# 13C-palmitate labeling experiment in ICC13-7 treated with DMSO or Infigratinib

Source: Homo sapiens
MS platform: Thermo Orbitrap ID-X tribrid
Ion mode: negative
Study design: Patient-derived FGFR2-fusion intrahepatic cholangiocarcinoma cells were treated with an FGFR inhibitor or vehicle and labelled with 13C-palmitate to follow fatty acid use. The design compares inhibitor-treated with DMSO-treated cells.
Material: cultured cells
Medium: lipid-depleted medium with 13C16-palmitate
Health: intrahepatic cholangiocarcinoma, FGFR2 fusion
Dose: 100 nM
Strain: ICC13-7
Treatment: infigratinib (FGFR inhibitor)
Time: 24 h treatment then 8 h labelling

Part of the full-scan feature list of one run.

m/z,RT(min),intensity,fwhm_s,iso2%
105.000,28.36,1.7e5,11,-
175.043,28.38,6.6e5,14,-
100.986,28.38,6.4e5,5,-
144.975,28.42,1.5e5,11,-
116.929,28.42,9.6e4,6,-
94.981,28.45,1.6e6,14,-
212.075,28.45,7.7e5,11,-
194.906,28.45,1.8e5,22,-
100.986,28.47,6.2e5,5,-
90.972,28.50,5.7e5,11,-
116.929,28.50,2.3e5,8,-
144.975,28.51,1.5e5,8,-
172.958,28.51,1.1e5,19,-
116.929,28.51,1.0e5,5,-
212.075,28.54,7.8e5,24,-
175.043,28.54,6.9e5,11,-
105.000,28.54,1.6e5,5,-
144.975,28.56,1.4e5,9,-
100.986,28.59,6.6e5,9,-
90.971,28.59,6.3e5,27,-
175.043,28.59,6.3e5,14,-
76.970,28.59,5.9e5,19,-
162.960,28.59,8.4e4,57,-
116.929,28.60,2.2e5,11,-
156.943,28.60,1.7e5,8,-
194.906,28.60,1.7e5,5,-
144.975,28.60,1.5e5,5,-
166.957,28.60,8.9e4,14,-
94.981,28.63,1.6e6,16,-
78.959,28.63,1.1e5,8,-
144.975,28.65,1.4e5,8,-
100.986,28.68,6.1e5,8,-
100.986,28.69,2.0e5,10,-
94.981,28.72,1.6e6,14,-
100.986,28.72,6.4e5,14,-
76.970,28.72,5.7e5,11,-
116.929,28.72,2.4e5,16,-
105.000,28.72,1.7e5,16,-
175.043,28.74,6.9e5,11,-
100.986,28.74,2.0e5,11,-
